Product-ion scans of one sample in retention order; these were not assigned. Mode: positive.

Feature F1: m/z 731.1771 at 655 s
strong (>30%): 682.4716 447.2905 505.3356 446.2832 682.7994 388.2453 380.2463 475.3102 467.3074 728.4975 667.4514 682.1295 99.0841 389.2497 504.8304 496.3303 621.4215 417.2654 667.7956 504.3300 679.4573 117.0935

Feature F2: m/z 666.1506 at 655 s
strong (>30%): 663.1185 447.2942 621.4186 438.2915 467.3106 389.2510 380.2489 505.3344 663.4527 563.3751 409.2684 662.7838 496.3315 117.0951 525.3518 380.7485 467.8097 438.7844 662.9501 662.7010 157.1073 506.3382 409.7704 313.1988 175.1356 186.1277

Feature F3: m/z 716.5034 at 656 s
strong (>30%): 714.2289 714.4815 697.1410 713.9826 714.7348 714.9789 697.4707 696.8079
medium (5-30%): 667.7915 668.1229 667.4504 697.8068 132.1037 409.2640 115.0797 713.4920 453.2962 175.1365 709.4733 447.2944 712.8132 157.1265 682.1283 108.0899 682.4562 621.4159 395.2539 679.4621

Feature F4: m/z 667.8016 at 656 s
strong (>30%): 505.3324 447.2931 438.2876 563.3756 496.3285 389.2506 467.3101 621.4163 409.2672 380.2462 117.0949 467.8085

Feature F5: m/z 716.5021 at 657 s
strong (>30%): 714.4778 714.2274 713.9811 667.7872 697.1433 714.9752 714.7265 696.8060 667.4527
medium (5-30%): 668.1209 482.3138 697.4692 668.4529 132.1048 467.3096 117.0941 679.4579 389.2527 713.8271 419.2624 505.3304 680.4594 518.3358 621.4075 81.0364 709.4763 233.1771 157.1251

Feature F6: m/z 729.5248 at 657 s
strong (>30%): 726.1550 726.4886 725.8198 682.1373 447.2947 475.3076 682.4624
medium (5-30%): 417.2619 726.8250 446.2878 117.0943 438.2871 533.3473 438.7869 727.1613 727.4966 505.3301 504.3274 621.4166 726.2205 409.2679 695.4473 725.9932 460.2935 679.4626 359.2278 682.8037 562.3655

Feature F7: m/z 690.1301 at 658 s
strong (>30%): 667.7894 667.4523 668.1226
medium (5-30%): 668.4568 668.7920 688.4644
weak (<5%): 687.4661 686.7972 687.7881 671.1934 688.2167 671.4403 688.1325 669.1227 687.1322 671.6995 687.9697 670.9395 686.4635

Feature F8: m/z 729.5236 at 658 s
strong (>30%): 726.4871 726.1558 725.8232 726.8198 475.3082 621.4143 446.2852 682.4603 438.2846 682.1320 679.4544 667.7891 467.3118 725.9857 117.0931 417.2674
medium (5-30%): 389.2491 496.3311 533.3503 727.1604 505.3300 695.4571 175.1357 504.3314 447.2926 563.3729 431.2838 540.3545

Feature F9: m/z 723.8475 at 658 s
strong (>30%): 667.7900 667.4532 668.1221
medium (5-30%): 668.4579 475.3061 467.3070 388.2441 504.3248 446.2892 417.2650 409.2708 438.2848 533.3508 682.1359 505.3318 682.4664 721.4763 389.2506 722.1430 380.2438 175.1364 359.2212 447.2952 405.2499 463.2881 496.3297 117.0937 668.7875

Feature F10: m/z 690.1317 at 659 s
strong (>30%): 667.7892 667.4543 668.1222
medium (5-30%): 668.4565 668.7941 687.1337 688.4716
weak (<5%): 686.7984 687.4600 686.4660 669.1197 671.1912 671.4445 667.6981 688.2232 687.7955

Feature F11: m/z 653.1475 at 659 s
strong (>30%): 651.4467 117.0933 649.6832 175.1354 108.0903 233.1774 389.2508 157.1254 137.1106 447.2901 649.9334
medium (5-30%): 371.2410 505.3285 115.0775 87.0474 649.4244 195.1517 186.1288 621.4201 563.3724 564.3774 166.1310 215.1425 99.0833 650.1835 313.2011 506.3361 622.4169

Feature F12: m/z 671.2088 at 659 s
strong (>30%): 667.7887 668.1232 668.4579
medium (5-30%): 667.4542 668.7917
weak (<5%): 669.1260

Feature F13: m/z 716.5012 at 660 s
strong (>30%): 716.4905
weak (<5%): 714.2308 714.4857 713.9814 714.7386 667.7931 424.2751 668.1259 714.9789 667.4583 438.2908 505.3348 496.3384 511.3379 709.4737 467.3094 679.4601 569.3796 453.2922 621.4207 117.0947 453.8002 477.3038 447.2996 482.3121 409.2704 563.3769 366.2320

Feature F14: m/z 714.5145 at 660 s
strong (>30%): 667.4536 667.7946 711.4821 711.8180 712.1535 424.2711 668.1283 505.3370 447.2924 117.0940 389.2520 709.4755 453.2977 409.2690 621.4183 438.2902 467.3124 679.4656 477.3025
medium (5-30%): 482.3139 157.1257 496.3348 569.3738 380.2492 563.3787 712.4843

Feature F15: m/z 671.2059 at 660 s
strong (>30%): 667.7922 668.1262 668.4606
medium (5-30%): 667.4574 668.7955 669.1297
weak (<5%): 671.1971

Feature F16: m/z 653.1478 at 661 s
strong (>30%): 649.6845 651.4459 117.0945 447.2977 175.1359 649.9343 108.0906 87.0481 233.1805 389.2547 157.1263
medium (5-30%): 166.1315 649.4324 505.3372 621.4229 650.1899 137.1128 563.3770 99.0838 115.0785 195.1522 331.2111 650.4414 591.3862 564.3852 448.2964 619.4096 506.3451

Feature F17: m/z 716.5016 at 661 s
strong (>30%): 716.4913
weak (<5%): 714.2358 714.4883 713.9829 438.2882 667.7902 714.9847 714.7346 453.2951 409.2672 467.3102 482.3141 389.2534 424.2759 447.2950 419.2644 679.4579 395.2534 477.3013 380.2505 667.4586 505.3376

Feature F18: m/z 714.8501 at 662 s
strong (>30%): 667.7874 667.4592 711.8140 711.4799 453.2911 668.1290 496.3322 395.2542 424.2770 563.3750 467.3107 438.2928 482.3100 505.3401 380.2474 117.0951 389.2541 709.4677 535.3420 679.4576 525.3522 712.4873 511.3329 712.1546 419.2657

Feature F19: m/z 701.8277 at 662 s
strong (>30%): 699.2313 682.1298 682.4696 699.4735 698.9791 682.8044 682.2055 699.7306 447.2962
medium (5-30%): 683.1336 132.1074 679.4572 699.9839 467.3074 409.2713 117.0962 438.2931 489.3286 233.1792 460.3093 505.3355 700.2107 681.9474 682.6895 175.1368 563.3768 518.3432 621.4201

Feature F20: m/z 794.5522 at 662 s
strong (>30%): 794.5406
weak (<5%): 716.4930 716.1569 779.5345 779.8760 668.1271 717.1733 731.1701 380.2490 438.2878 716.8250 409.2722 667.4548 186.1260 570.3706 737.5021 467.3096 438.7875 453.2984 668.4609 431.2834 730.8126 583.8918 117.0962 389.2561 454.2796 115.0801 667.7914

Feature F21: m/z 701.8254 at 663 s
strong (>30%): 682.4629 699.4771 682.1363 699.2298 447.2901 117.0947 698.9823 699.9734 175.1362 679.4558 699.7271 682.8006 438.2918 518.3468 108.0902 431.2826 505.3344 563.3726 496.3347 132.1052 409.2743 402.2618
medium (5-30%): 621.4142 683.1310 433.2752

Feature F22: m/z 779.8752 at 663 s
strong (>30%): 716.4869 730.8283 716.1586 731.5033 667.7872 731.1636 667.4497 702.1514 475.3068 461.2908 716.8195 496.3285 701.8116 776.5349 731.8259 765.1972
medium (5-30%): 389.2503 504.3210 99.0830 777.1947 701.4762 776.1964 402.2555 432.2709 526.3474 438.2931 115.0817 417.2684

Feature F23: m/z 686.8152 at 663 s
strong (>30%): 667.7892 667.4551 668.1245
medium (5-30%): 683.1310 668.4600 683.4706 683.7969 668.7907 671.1995 682.7916 670.9518
weak (<5%): 671.4482 438.2859 621.4207 157.1052 409.2764 496.3263 682.4760 445.2780 467.3100

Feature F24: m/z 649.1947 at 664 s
strong (>30%): 647.4391 108.0905 645.9448 117.0954 646.1895 133.0902 175.1359 447.2873 115.0806 563.3754 467.8046 621.4058 628.4122 157.1240 646.4725 313.2000 438.2903 505.3381 388.2461 505.3055 646.9487 371.2473 432.2668 361.2250 99.0835 409.2802

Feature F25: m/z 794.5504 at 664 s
strong (>30%): 716.4822 716.1537 716.8165 467.3119 701.8232 525.3510 779.5305
medium (5-30%): 496.3372 779.8571 780.1888 454.2825 512.3194 780.5221 621.4077 667.7791 438.2814 612.4052 389.2490 453.2928 409.2640 496.8286 175.1374 554.3682 667.4645 717.1555 682.1243 679.4561 447.2956

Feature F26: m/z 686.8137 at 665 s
strong (>30%): 667.4553 667.7873 668.1221
medium (5-30%): 668.4570 683.1315 683.4664 438.2894 447.2916 668.7925 671.1944 505.3332 621.4108 666.7045 496.3286 389.2484 409.2690 671.4460 117.0941 670.9421 682.8046 683.2060
weak (<5%): 467.8075 175.1347 679.4587 683.8001 525.3541 108.0885 680.4578

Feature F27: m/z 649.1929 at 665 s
strong (>30%): 108.0895 647.4257 645.6786 175.1356 157.1237 591.3939 313.2014 645.9322 438.2868 621.4095 117.0932 554.3651 216.9219 637.9221 534.3327 371.2393 439.2856 525.3404 475.3080 646.9579 446.2814

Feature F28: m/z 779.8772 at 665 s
strong (>30%): 701.8131 716.8189 716.4866 730.8251 702.1484 765.1845 737.4891 467.3022 679.4516 731.1659 117.0938 716.1518 765.5165 461.2936 438.2952 577.3704 667.4462 701.4678 621.4121 403.2440 468.8005 409.2722 467.8074 764.8529 468.3089 732.1435 490.3105 380.2440

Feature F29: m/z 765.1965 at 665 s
strong (>30%): 716.1509 716.8176 716.4838 702.1351 745.8350 701.4763 762.2609 453.2942 496.3298 761.5087 701.8115 762.0198 175.1351 395.2484 438.2895 745.5071 761.7617 482.3115 467.3001 762.5173 533.3483 717.1542 410.2584 447.2887 99.0847 686.8097 117.0943 667.4574

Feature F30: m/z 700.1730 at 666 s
strong (>30%): 696.7104 697.1376 697.2095 697.4694 696.8038 447.2925 696.9606 431.2813 402.2596 679.4573 375.2346 489.3216 117.0940 665.4403 438.2865 621.4147 682.1987 505.3366 563.3739 607.3961 409.7663 175.1365 518.3433

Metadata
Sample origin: Mus musculus
MS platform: impact
Study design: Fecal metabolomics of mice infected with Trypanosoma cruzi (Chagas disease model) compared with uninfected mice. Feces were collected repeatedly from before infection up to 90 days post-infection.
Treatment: uninfected control
Material: feces
Extract: 50% methanol
Time: day 17 post-infection
Infection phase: post
Method: LC-MS C18 positive ESI, maXis Impact
Latitude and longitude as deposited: 32.84 N, 117.26 W
Health: healthy
